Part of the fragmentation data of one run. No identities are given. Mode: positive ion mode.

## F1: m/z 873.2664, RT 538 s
idx|m/z (Th)|Intensity
1|873.2648|100
2|855.7268|1
3|843.0883|1
4|786.6331|1
5|786.6002|7
6|786.5640|3
7|785.6517|1
8|185.0697|1
9|184.0732|8
10|59.0626|5

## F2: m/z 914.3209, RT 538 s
idx|m/z (Th)|Intensity
1|914.3207|100
2|896.6498|1
3|879.7326|2
4|878.7355|3
5|856.5372|1
6|832.5768|1
7|576.5170|2
8|100.1127|10
9|83.0890|1

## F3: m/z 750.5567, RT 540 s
idx|m/z (Th)|Intensity
1|750.5555|100
2|715.6040|2
3|709.3809|75
4|692.4955|2
5|663.4480|2
6|651.6609|2
7|651.6388|4
8|633.6431|9
9|607.3781|2
10|432.3495|13
11|369.3577|2
12|264.2673|5
13|88.1133|17
14|88.0768|6

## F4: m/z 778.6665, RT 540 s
idx|m/z (Th)|Intensity
1|778.6655|100
2|761.6481|2
3|761.6185|3
4|743.6186|47
5|725.6238|2
6|725.5956|2
7|679.6769|7
8|661.6592|2
9|643.6596|1
10|473.3324|11
11|461.2909|2
12|237.0413|2
13|221.0487|8
14|100.1123|3

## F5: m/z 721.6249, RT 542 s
idx|m/z (Th)|Intensity
1|721.6198|100
2|686.6273|2
3|686.5939|2
4|634.6394|1
5|622.6493|38
6|606.5586|2
7|604.6342|7
8|580.5325|12
9|451.2168|7
10|354.3679|1
11|268.3016|3
12|184.0751|3
13|100.1152|2
14|59.0626|10

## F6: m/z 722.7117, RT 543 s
idx|m/z (Th)|Intensity
1|722.7128|100
2|704.6899|1
3|664.6647|2
4|646.6418|3
5|623.6532|8
6|622.6494|1
7|607.5637|1
8|605.6436|1
9|369.3510|1
10|268.3000|1
11|59.0628|11

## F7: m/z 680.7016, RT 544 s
idx|m/z (Th)|Intensity
1|680.6938|87
2|663.4502|100
3|662.6699|34
4|645.5602|9
5|644.6546|3
6|607.3928|27
7|551.3298|19
8|495.2639|15
9|439.2116|4
10|414.2657|3
11|383.3334|4
12|369.3500|18
13|367.3338|11
14|59.0631|7

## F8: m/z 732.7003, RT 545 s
idx|m/z (Th)|Intensity
1|732.6969|100
2|697.5845|7
3|674.6405|1
4|646.6442|1
5|645.5983|3
6|591.5654|1
7|547.3343|1
8|463.3934|1
9|371.3581|8
10|370.3525|14
11|369.3519|6
12|243.2068|1
13|184.0727|10
14|88.1134|12

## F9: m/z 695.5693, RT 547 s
idx|m/z (Th)|Intensity
1|695.5682|60
2|678.5255|2
3|580.5374|100
4|369.3513|13
5|327.2372|3
6|309.2379|2

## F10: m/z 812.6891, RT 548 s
idx|m/z (Th)|Intensity
1|795.6567|6
2|795.6066|5
3|794.7261|5
4|794.6909|7
5|711.5668|38
6|629.5433|4
7|627.5332|21
8|597.4868|9
9|517.4316|6
10|515.4106|6
11|369.3504|9
12|185.0766|7
13|184.0729|100
14|100.1123|33

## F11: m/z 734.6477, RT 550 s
idx|m/z (Th)|Intensity
1|734.6391|100
2|716.6370|5
3|698.5968|1
4|671.5726|3
5|609.2619|2
6|609.2436|2
7|551.4994|4
8|461.3586|2
9|369.3520|31
10|367.3376|1
11|356.9706|1
12|303.2361|2
13|184.0724|8
14|161.1314|1

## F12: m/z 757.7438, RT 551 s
idx|m/z (Th)|Intensity
1|757.7397|100
2|755.3237|2
3|697.5853|8
4|338.2454|2
5|337.2424|3
6|100.1130|80
7|83.0871|7
8|55.0577|3

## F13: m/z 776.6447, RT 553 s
idx|m/z (Th)|Intensity
1|776.6381|100
2|716.5522|4
3|680.6204|5
4|675.6570|7
5|640.6226|26
6|577.5477|3
7|577.5145|10
8|445.2081|2
9|369.3586|5
10|360.3507|3
11|184.0726|5
12|100.1149|3
13|88.1110|2
14|88.0750|3

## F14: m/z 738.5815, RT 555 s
idx|m/z (Th)|Intensity
1|738.5850|100
2|721.5963|2
3|721.5010|2
4|720.6028|2
5|703.5785|9
6|685.5688|3
7|680.6159|23
8|639.6645|2
9|580.5387|2
10|551.4874|2
11|433.2815|3
12|100.1119|2
13|80.9500|3
14|74.0998|3

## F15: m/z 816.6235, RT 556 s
idx|m/z (Th)|Intensity
1|798.6913|7
2|765.5090|4
3|758.5664|17
4|757.6126|5
5|757.5164|4
6|756.6057|100
7|756.5295|3
8|754.5439|5
9|696.5782|19
10|681.6182|4
11|658.6499|3
12|337.2420|8
13|185.0759|9
14|184.0730|74

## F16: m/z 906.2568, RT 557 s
idx|m/z (Th)|Intensity
1|906.2589|100
2|889.2333|1
3|651.1461|1
4|503.1074|2
5|429.0898|18
6|415.0376|1
7|400.9809|1
8|355.0692|13
9|341.0188|5
10|295.1039|1
11|281.0505|4
12|266.9975|1
13|221.0842|4
14|207.0326|1

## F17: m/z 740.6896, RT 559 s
idx|m/z (Th)|Intensity
1|740.6859|100
2|723.5023|1
3|722.7375|1
4|705.6036|1
5|681.6996|1
6|663.6933|1
7|625.5174|1
8|599.5135|1
9|599.4966|1
10|591.3692|1
11|581.5367|1
12|557.4997|1
13|100.1130|12
14|83.0883|1

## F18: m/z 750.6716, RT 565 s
idx|m/z (Th)|Intensity
1|750.6660|100
2|732.7168|1
3|715.5926|1
4|651.6812|4
5|549.4902|6
6|522.5297|1
7|521.4547|1
8|505.4253|1
9|493.4288|1
10|479.4121|2
11|477.3937|2
12|451.3832|1
13|88.1136|14
14|88.0768|2

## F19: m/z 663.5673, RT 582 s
idx|m/z (Th)|Intensity
1|663.5698|100
2|607.3917|19
3|576.4250|2
4|576.4058|5
5|564.5866|2
6|564.4080|4
7|551.3392|8
8|551.3214|6
9|495.2610|16
10|439.1939|3
11|383.1398|2
12|369.3495|14
13|295.2225|11
14|102.1247|2

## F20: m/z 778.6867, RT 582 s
idx|m/z (Th)|Intensity
1|778.6791|100
2|761.6313|6
3|743.6200|50
4|725.6116|5
5|577.5171|7
6|549.4876|4
7|522.5238|5
8|521.4553|5
9|507.4393|4
10|505.4251|6
11|481.4254|4
12|479.4094|5
13|473.3289|17
14|221.0468|9

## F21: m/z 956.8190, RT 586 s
idx|m/z (Th)|Intensity
1|956.8140|100
2|939.7215|2
3|898.6948|4
4|874.6970|18
5|873.7139|1
6|871.6728|2
7|849.5399|1
8|798.6979|1
9|798.6524|2
10|637.5070|1
11|635.5067|1
12|611.5018|1
13|601.5288|1
14|100.1122|2

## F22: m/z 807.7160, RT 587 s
idx|m/z (Th)|Intensity
1|807.7132|100
2|790.7000|2
3|772.6657|3
4|748.5549|6
5|748.5042|3
6|624.5129|3
7|579.5402|2
8|577.5051|4
9|562.4946|2
10|561.4717|2
11|509.4689|2
12|185.0761|3
13|184.0731|10
14|59.0622|7

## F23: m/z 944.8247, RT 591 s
idx|m/z (Th)|Intensity
1|927.7413|35
2|909.7295|3
3|673.5155|3
4|649.5144|8
5|647.5035|49
6|645.4863|3
7|625.5209|9
8|623.5035|31
9|621.4911|4
10|599.5032|100
11|597.4860|12
12|337.2742|8
13|311.2389|5
14|293.2288|2

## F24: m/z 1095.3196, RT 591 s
idx|m/z (Th)|Intensity
1|1095.3188|100
2|59.0637|8

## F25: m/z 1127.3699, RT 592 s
idx|m/z (Th)|Intensity
1|1127.3691|100
2|1067.5264|5
3|979.6357|1
4|901.7184|6
5|899.7402|6
6|899.7021|2
7|874.6641|2
8|849.6873|2
9|823.7085|4
10|300.9502|3
11|89.1119|2
12|88.1126|17
13|88.0746|2
14|70.0701|1

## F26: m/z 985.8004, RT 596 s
idx|m/z (Th)|Intensity
1|941.7045|5
2|927.7345|16
3|927.7091|9
4|926.6716|17
5|925.7292|18
6|925.6860|82
7|900.7105|100
8|619.4897|5
9|88.1142|26
10|88.0772|13
11|59.0644|7

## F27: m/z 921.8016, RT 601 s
idx|m/z (Th)|Intensity
1|904.7448|43
2|650.5212|8
3|648.5060|34
4|647.5018|15
5|626.5191|8
6|624.5065|32
7|623.5029|13
8|622.4903|11
9|602.5208|8
10|600.5060|18
11|599.5013|7
12|576.5053|100
13|575.5023|73
14|311.2380|9

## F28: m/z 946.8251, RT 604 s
idx|m/z (Th)|Intensity
1|929.7590|38
2|673.5186|6
3|649.5181|31
4|647.5023|36
5|627.5332|4
6|625.5184|49
7|623.5028|8
8|601.5178|100
9|599.5034|17
10|339.2899|8
11|337.2743|5
12|311.2372|7
13|287.2377|4
14|269.2266|4

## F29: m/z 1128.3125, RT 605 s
idx|m/z (Th)|Intensity
1|1128.3131|100
2|1111.2917|1
3|1111.2616|1
4|577.1258|1
5|503.1051|3
6|429.0864|11
7|415.0377|1
8|369.1212|1
9|355.0684|10
10|341.0159|1
11|295.1016|1
12|281.0505|3
13|221.0826|3
14|207.0303|1

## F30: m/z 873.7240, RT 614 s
idx|m/z (Th)|Intensity
1|856.7458|51
2|838.7354|13
3|602.5220|17
4|600.5067|81
5|599.5027|42
6|578.5214|100
7|577.5186|61
8|576.5061|55
9|575.5034|30
10|574.4911|58
11|573.4876|32
12|550.4916|8
13|313.2744|9
14|261.2216|11

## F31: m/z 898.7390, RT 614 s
idx|m/z (Th)|Intensity
1|881.7563|83
2|863.7465|15
3|627.5332|9
4|625.5175|37
5|603.5316|86
6|601.5157|87
7|599.5004|100
8|597.4861|14
9|577.5176|11
10|575.5023|33
11|549.4874|7
12|339.2895|15
13|261.2214|10
14|243.2108|6

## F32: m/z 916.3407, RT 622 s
idx|m/z (Th)|Intensity
1|916.3380|100
2|614.8943|5
3|613.8914|40
4|612.8851|78
5|611.8785|82
6|610.8736|12

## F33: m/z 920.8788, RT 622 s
idx|m/z (Th)|Intensity
1|616.9039|13
2|615.8972|100
3|614.8940|61
4|613.8900|32
5|612.8872|5
6|611.8779|3
7|88.1133|3

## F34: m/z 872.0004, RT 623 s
idx|m/z (Th)|Intensity
1|854.8563|22
2|854.8249|54
3|854.7034|100
4|784.5819|26
5|600.5011|41
6|598.5859|23
7|598.5082|45
8|575.5172|35
9|574.5981|18
10|574.4778|18
11|572.5773|94
12|572.5531|24
13|327.2975|13
14|250.2541|18

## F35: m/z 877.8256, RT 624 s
idx|m/z (Th)|Intensity
1|860.7681|26
2|842.7587|5
3|606.5420|9
4|605.5379|10
5|604.5294|73
6|603.5257|83
7|602.5220|43
8|601.5172|7
9|580.5276|56
10|579.5249|72
11|578.5169|100
12|577.5106|85
13|576.5059|45
14|575.5018|12

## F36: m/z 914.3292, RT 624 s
idx|m/z (Th)|Intensity
1|914.3267|100
2|895.8618|1
3|614.8975|1
4|613.8904|8
5|612.8853|20
6|611.8793|33
7|610.8737|43
8|609.8675|37
9|608.8574|4

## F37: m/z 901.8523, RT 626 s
idx|m/z (Th)|Intensity
1|884.7773|68
2|866.7676|13
3|628.5376|35
4|627.5336|16
5|606.5530|28
6|605.5502|14
7|604.5363|90
8|603.5338|60
9|602.5203|100
10|601.5181|68
11|600.5063|48
12|599.5024|26
13|578.5219|32
14|577.5187|19

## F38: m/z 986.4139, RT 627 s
idx|m/z (Th)|Intensity
1|986.3995|100
2|970.8568|5
3|970.7491|10
4|604.5902|8
5|264.2724|3
6|252.2716|2
7|116.1479|2
8|103.1300|1
9|102.1301|6
10|101.1232|3
11|100.1126|6
12|88.1131|10
13|88.0782|4

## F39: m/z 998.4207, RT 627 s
idx|m/z (Th)|Intensity
1|998.4138|100
2|429.1060|1
3|371.0878|1
4|116.1448|1
5|100.1121|6
6|89.1138|2
7|88.1134|6
8|88.0794|4

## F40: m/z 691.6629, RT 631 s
idx|m/z (Th)|Intensity
1|674.5954|4
2|370.3538|100
3|369.3504|87
4|287.2723|2
5|259.2415|2
6|257.2257|2
7|244.2135|2
8|243.2100|3
9|233.2256|2
10|175.1474|3
11|161.1317|5
12|147.1162|4
13|135.1164|3

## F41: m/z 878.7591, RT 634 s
idx|m/z (Th)|Intensity
1|861.7800|9
2|607.5554|4
3|606.5532|3
4|605.5403|83
5|604.5371|73
6|603.5340|24
7|581.5399|14
8|580.5366|13
9|579.5239|100
10|578.5210|99
11|577.5157|52
12|576.5060|15
13|575.5010|5
14|265.2520|3

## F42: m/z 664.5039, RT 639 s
idx|m/z (Th)|Intensity
1|647.5252|3
2|647.4533|3
3|646.6665|2
4|629.5459|4
5|629.5196|5
6|608.3821|2
7|552.3256|3
8|496.2673|6
9|369.3514|100
10|367.3339|4
11|257.2275|2
12|175.1507|2
13|161.1330|3
14|147.1171|3

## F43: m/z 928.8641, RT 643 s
idx|m/z (Th)|Intensity
1|911.8054|22
2|655.5657|7
3|631.5658|9
4|629.5491|40
5|627.5343|46
6|607.5646|24
7|605.5505|100
8|603.5345|6
9|601.5169|9
10|579.5347|8
11|341.3054|8
12|339.2887|5
13|289.2521|9
14|271.2418|5

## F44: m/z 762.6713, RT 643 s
idx|m/z (Th)|Intensity
1|762.6729|100
2|607.3904|1
3|533.4924|1
4|369.3530|3
5|334.1702|2
6|186.0813|1
7|185.0805|2
8|184.0724|20
9|100.1137|2
10|88.1134|3
11|88.0774|22

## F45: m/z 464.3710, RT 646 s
idx|m/z (Th)|Intensity
1|447.1303|13
2|447.1068|3
3|447.0942|10
4|363.1775|3
5|341.0177|17
6|102.1304|12
7|100.1164|3
8|88.1141|9
9|74.0984|100

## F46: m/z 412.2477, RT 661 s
idx|m/z (Th)|Intensity
1|412.2491|100
2|395.3127|3
3|371.3491|3
4|353.2106|4
5|352.2192|4
6|352.1768|4
7|325.2270|3
8|311.1973|3
9|102.1293|11
10|100.1131|100
11|89.1228|2
12|88.1123|12
13|83.0855|4

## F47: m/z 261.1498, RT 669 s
idx|m/z (Th)|Intensity
1|242.9749|19
2|201.0820|13
3|201.0634|31
4|200.0566|17
5|200.0258|10
6|160.0356|34
7|159.9982|31
8|159.0011|17
9|142.0369|11
10|141.0041|27
11|140.0001|41
12|124.1164|12
13|99.9809|30
14|98.9761|100

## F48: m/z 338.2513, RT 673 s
idx|m/z (Th)|Intensity
1|321.1884|9
2|321.1270|9
3|296.1991|8
4|296.1587|8
5|278.1873|18
6|255.1402|21
7|254.1886|17
8|254.1484|7
9|239.1438|55
10|197.0891|8
11|100.1130|100
12|88.1131|39
13|84.0837|17
14|83.0870|12

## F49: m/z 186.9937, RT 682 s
idx|m/z (Th)|Intensity
1|186.9940|81
2|169.9662|100
3|151.0746|4
4|145.9630|6
5|145.0988|24
6|141.0891|5
7|127.9571|54
8|127.0843|6
9|113.9737|4
10|113.9485|4
11|109.9435|5
12|104.9937|67
13|85.9450|9
14|54.9401|6

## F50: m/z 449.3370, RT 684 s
idx|m/z (Th)|Intensity
1|449.3363|100
2|389.2656|4
3|389.1862|2
4|389.0957|3
5|367.1082|2
6|366.2096|2
7|366.1596|2
8|362.2298|2
9|350.3467|8
10|348.1960|2
11|127.0843|2
12|102.1285|2
13|100.1112|2
14|59.0630|50

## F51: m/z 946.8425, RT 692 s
idx|m/z (Th)|Intensity
1|929.8268|7
2|886.8789|2
3|673.5916|3
4|651.6039|8
5|649.6677|3
6|649.5895|100
7|647.6303|5
8|647.5727|49
9|623.5765|10
10|607.5623|4
11|579.5219|4
12|578.5142|4
13|369.3529|18
14|367.3329|3

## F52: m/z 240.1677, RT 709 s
idx|m/z (Th)|Intensity
1|240.1690|31
2|223.1155|5
3|198.1608|4
4|198.1233|9
5|198.0870|13
6|195.1215|4
7|181.0945|3
8|180.9780|19
9|156.0765|3
10|153.1021|4
11|149.0226|6
12|127.0866|100
13|85.0409|48
14|84.0817|6

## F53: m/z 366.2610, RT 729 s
idx|m/z (Th)|Intensity
1|366.2565|26
2|331.2538|3
3|282.1853|3
4|279.0930|100
5|223.1078|5
6|201.0461|11
7|100.1136|3
8|88.1132|59
9|88.0762|3

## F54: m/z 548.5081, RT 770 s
idx|m/z (Th)|Intensity
1|548.5023|90
2|531.4770|16
3|489.2542|3
4|475.4136|100
5|419.3516|80
6|219.1743|2
7|205.1231|3
8|167.0703|19
9|163.1093|5
10|149.0595|35
11|107.0496|16

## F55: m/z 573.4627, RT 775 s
idx|m/z (Th)|Intensity
1|573.4637|100
2|555.2251|2
3|538.4786|2
4|538.3285|5
5|529.2735|2
6|513.2600|6
7|513.1783|7
8|490.2779|2
9|486.2827|2
10|413.2681|5
11|261.1078|7
12|252.9711|2
13|183.1521|3
14|59.0629|23

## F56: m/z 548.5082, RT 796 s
idx|m/z (Th)|Intensity
1|548.5013|92
2|531.4757|16
3|489.2520|5
4|475.4136|100
5|449.2610|3
6|419.3516|87
7|219.1727|3
8|205.1213|3
9|167.0693|21
10|163.1114|6
11|149.0589|40
12|107.0490|18
13|88.1129|3

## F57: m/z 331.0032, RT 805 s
idx|m/z (Th)|Intensity
1|331.0010|100
2|314.1462|43
3|262.9814|37
4|254.9911|22
5|252.9977|44
6|248.9659|18
7|206.0873|8
8|176.9889|52
9|174.9914|22
10|150.0264|23
11|149.0223|26
12|98.9844|93
13|92.0610|13
14|91.0556|21

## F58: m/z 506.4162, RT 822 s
idx|m/z (Th)|Intensity
1|506.4179|43
2|471.2282|5
3|423.2001|2
4|116.1438|100
5|116.1084|4
6|102.1286|3
7|100.1137|3
8|88.1132|23
9|88.0774|4

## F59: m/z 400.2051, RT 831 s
idx|m/z (Th)|Intensity
1|383.2710|5
2|383.2253|2
3|382.3281|2
4|339.9730|3
5|339.9371|5
6|279.9308|2
7|271.1537|2
8|100.1134|5
9|88.1133|100
10|88.0768|25
11|74.0977|9

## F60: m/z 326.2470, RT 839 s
idx|m/z (Th)|Intensity
1|326.2445|100
2|309.2258|14
3|265.9933|4
4|265.9546|4
5|239.1449|10
6|238.1534|4
7|227.1707|4
8|225.1247|4
9|181.0166|4
10|127.0858|4
11|100.1139|7
12|89.1174|3
13|88.1133|64
14|88.0772|6

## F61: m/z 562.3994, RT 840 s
idx|m/z (Th)|Intensity
1|562.3995|100
2|560.6265|2
3|545.2902|2
4|503.2815|1
5|502.3241|2
6|502.2071|3
7|502.1210|3
8|502.1101|2
9|480.1744|2
10|420.1778|2
11|413.2658|3
12|147.0349|2
13|88.1132|27
14|88.0775|5

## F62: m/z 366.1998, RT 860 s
idx|m/z (Th)|Intensity
1|366.1998|32
2|282.1856|3
3|279.0936|100
4|223.1080|4
5|201.0462|11
6|100.1120|2
7|88.1131|40
8|88.0766|3

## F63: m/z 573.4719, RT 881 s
idx|m/z (Th)|Intensity
1|573.4651|100
2|513.1861|1
3|453.1750|2
4|261.1050|1
5|183.1850|1
6|182.1687|1
7|88.1142|1
8|59.0632|21

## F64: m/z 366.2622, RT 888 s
idx|m/z (Th)|Intensity
1|366.2580|19
2|331.2483|2
3|324.1902|3
4|282.1818|3
5|279.0928|100
6|223.1064|4
7|201.0456|10
8|100.1119|3
9|88.1131|50
10|88.0765|2

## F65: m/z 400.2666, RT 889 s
idx|m/z (Th)|Intensity
1|383.2740|6
2|355.9956|2
3|341.1862|2
4|339.9718|6
5|339.9354|3
6|271.1516|6
7|100.1108|4
8|88.1129|100
9|88.0770|18
10|74.0985|6

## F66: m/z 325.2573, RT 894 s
idx|m/z (Th)|Intensity
1|325.2607|76
2|283.1728|15
3|264.9902|10
4|242.1854|10
5|242.1468|5
6|238.1552|23
7|224.1135|5
8|223.1076|15
9|208.1689|6
10|196.1458|6
11|181.0623|5
12|127.0872|7
13|88.1135|100
14|84.0820|7

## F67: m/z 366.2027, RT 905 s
idx|m/z (Th)|Intensity
1|366.1999|36
2|324.1901|2
3|282.1811|3
4|279.0930|100
5|263.0176|2
6|223.1072|4
7|201.0461|11
8|88.1130|43
9|88.0762|2

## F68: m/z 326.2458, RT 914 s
idx|m/z (Th)|Intensity
1|326.2446|94
2|309.2669|7
3|309.2281|27
4|266.1445|10
5|265.9937|8
6|265.9555|8
7|239.1431|13
8|225.1636|7
9|181.0149|9
10|165.0040|5
11|100.1126|13
12|89.1162|8
13|88.1131|100
14|88.0769|9

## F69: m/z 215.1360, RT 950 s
idx|m/z (Th)|Intensity
1|215.1381|48
2|198.1299|9
3|174.0078|10
4|173.1285|33
5|173.0907|6
6|156.0775|5
7|154.9768|84
8|131.9611|11
9|131.0817|14
10|128.0892|4
11|113.9508|100
12|89.0356|7
13|71.9417|5
14|69.9632|7

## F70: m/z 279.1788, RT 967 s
idx|m/z (Th)|Intensity
1|219.0901|17
2|219.0543|23
3|219.0173|3
4|205.0856|8
5|201.0459|41
6|173.0506|4
7|159.0327|63
8|158.9964|54
9|158.0119|6
10|149.0232|70
11|121.0285|3
12|98.9761|100
13|88.1132|10
14|54.9886|2

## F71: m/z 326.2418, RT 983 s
idx|m/z (Th)|Intensity
1|326.2437|100
2|309.2267|27
3|284.1927|6
4|266.9894|6
5|266.0260|5
6|265.9942|12
7|265.9614|8
8|239.1448|18
9|181.0134|12
10|165.0027|6
11|100.1136|9
12|88.1133|94
13|88.0772|9
14|59.0523|5

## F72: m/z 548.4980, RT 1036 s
idx|m/z (Th)|Intensity
1|548.5034|91
2|531.4759|15
3|489.2535|6
4|475.4141|100
5|419.3509|85
6|317.1057|3
7|219.1742|3
8|205.1171|3
9|167.0701|19
10|163.1112|5
11|149.0599|37
12|107.0501|16
13|88.1132|3

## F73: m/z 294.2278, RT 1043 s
idx|m/z (Th)|Intensity
1|277.1801|49
2|252.1703|15
3|234.0590|21
4|221.1160|70
5|211.1527|13
6|203.1058|51
7|174.0081|24
8|161.0958|100
9|157.0490|15
10|131.9604|18
11|113.9509|20
12|102.1286|14
13|100.1132|80
14|88.1143|17

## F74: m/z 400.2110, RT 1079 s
idx|m/z (Th)|Intensity
1|383.2780|13
2|342.2876|5
3|339.9613|15
4|338.9650|8
5|271.1562|9
6|257.9634|14
7|256.9610|21
8|217.9317|4
9|216.9504|6
10|100.1172|18
11|100.1084|5
12|88.1132|100
13|88.0754|75
14|74.0975|19

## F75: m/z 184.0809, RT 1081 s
idx|m/z (Th)|Intensity
1|184.0787|52
2|143.0549|64
3|143.0231|25
4|142.0997|11
5|126.0993|5
6|124.0256|71
7|111.0065|12
8|101.1075|25
9|101.0103|62
10|100.1157|8
11|84.0829|19
12|83.0886|7
13|82.9991|100
14|59.0644|13

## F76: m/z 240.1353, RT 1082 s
idx|m/z (Th)|Intensity
1|240.1352|100
2|223.1124|2
3|198.1312|6
4|198.1190|3
5|198.0872|8
6|195.1247|2
7|181.0953|4
8|180.9792|9
9|158.0109|5
10|157.9724|3
11|157.0920|3
12|127.0870|53
13|85.0416|25
14|84.0847|4

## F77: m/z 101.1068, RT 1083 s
idx|m/z (Th)|Intensity
1|84.0900|100
2|83.0873|5
3|60.0465|3
4|59.0632|39
5|56.0604|76
6|55.0578|49
7|54.0460|4
8|53.0431|2

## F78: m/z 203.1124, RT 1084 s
idx|m/z (Th)|Intensity
1|203.1150|30
2|162.0295|9
3|143.0559|100
4|143.0347|5
5|143.0183|26
6|142.9811|8
7|125.0424|9
8|111.0089|9
9|102.9607|7
10|101.9509|14
11|101.0101|77
12|98.9805|7
13|83.9990|6
14|82.9991|96

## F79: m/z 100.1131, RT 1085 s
idx|m/z (Th)|Intensity
1|100.1142|50
2|83.0879|69
3|55.0582|100
4|53.0425|4

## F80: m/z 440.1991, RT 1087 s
idx|m/z (Th)|Intensity
1|440.2016|100
2|380.0724|18
3|379.9044|21
4|319.9844|10
5|319.9554|12
6|317.8936|14
7|294.9528|19
8|278.8420|9
9|275.8786|9
10|273.9001|18
11|259.9456|10
12|215.9560|16
13|214.9554|32
14|100.1126|75

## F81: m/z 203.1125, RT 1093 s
idx|m/z (Th)|Intensity
1|203.1134|25
2|185.0350|5
3|162.0371|8
4|143.0538|90
5|143.0318|9
6|143.0173|27
7|111.0074|4
8|102.0902|6
9|101.9771|4
10|101.9515|5
11|101.0083|90
12|98.1002|11
13|84.0012|8
14|82.9986|100

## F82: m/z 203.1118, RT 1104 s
idx|m/z (Th)|Intensity
1|203.1109|50
2|185.0831|13
3|162.0052|12
4|143.0538|96
5|143.0338|5
6|143.0281|5
7|143.0165|27
8|128.9523|8
9|125.0247|6
10|124.0199|6
11|119.0215|12
12|102.9690|6
13|101.0078|69
14|82.9989|100

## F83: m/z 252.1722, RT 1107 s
idx|m/z (Th)|Intensity
1|252.1701|100
2|235.1668|95
3|210.1591|40
4|210.1218|9
5|210.0885|9
6|169.0971|20
7|168.1142|34
8|168.0422|9
9|153.1016|10
10|151.0863|24
11|150.0231|11
12|126.0658|22
13|109.0400|15
14|84.0825|7

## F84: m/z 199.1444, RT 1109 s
idx|m/z (Th)|Intensity
1|199.1448|76
2|180.9786|7
3|180.9706|5
4|158.0128|61
5|157.9744|46
6|157.0974|23
7|140.0377|5
8|140.0018|18
9|138.9643|8
10|116.9476|11
11|98.9759|100
12|97.9919|11
13|57.9366|5
14|54.9883|8

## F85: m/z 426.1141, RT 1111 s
idx|m/z (Th)|Intensity
1|426.1117|68
2|365.9762|4
3|354.8674|6
4|339.2900|4
5|336.8614|5
6|326.2856|3
7|321.9203|3
8|296.9991|5
9|260.9754|7
10|260.0108|5
11|214.9577|3
12|100.1131|100
13|83.0871|11
14|55.0572|4

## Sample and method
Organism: Homo sapiens
Study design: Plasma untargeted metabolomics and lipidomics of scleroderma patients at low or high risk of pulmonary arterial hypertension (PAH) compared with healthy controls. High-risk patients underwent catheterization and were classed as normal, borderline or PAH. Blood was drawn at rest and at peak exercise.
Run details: clinical group: scleroderma, high risk, borderline pulmonary pressures; treatment: rest; method: reversed-phase LC-MS, positive mode, QTOF; material: plasma
Study: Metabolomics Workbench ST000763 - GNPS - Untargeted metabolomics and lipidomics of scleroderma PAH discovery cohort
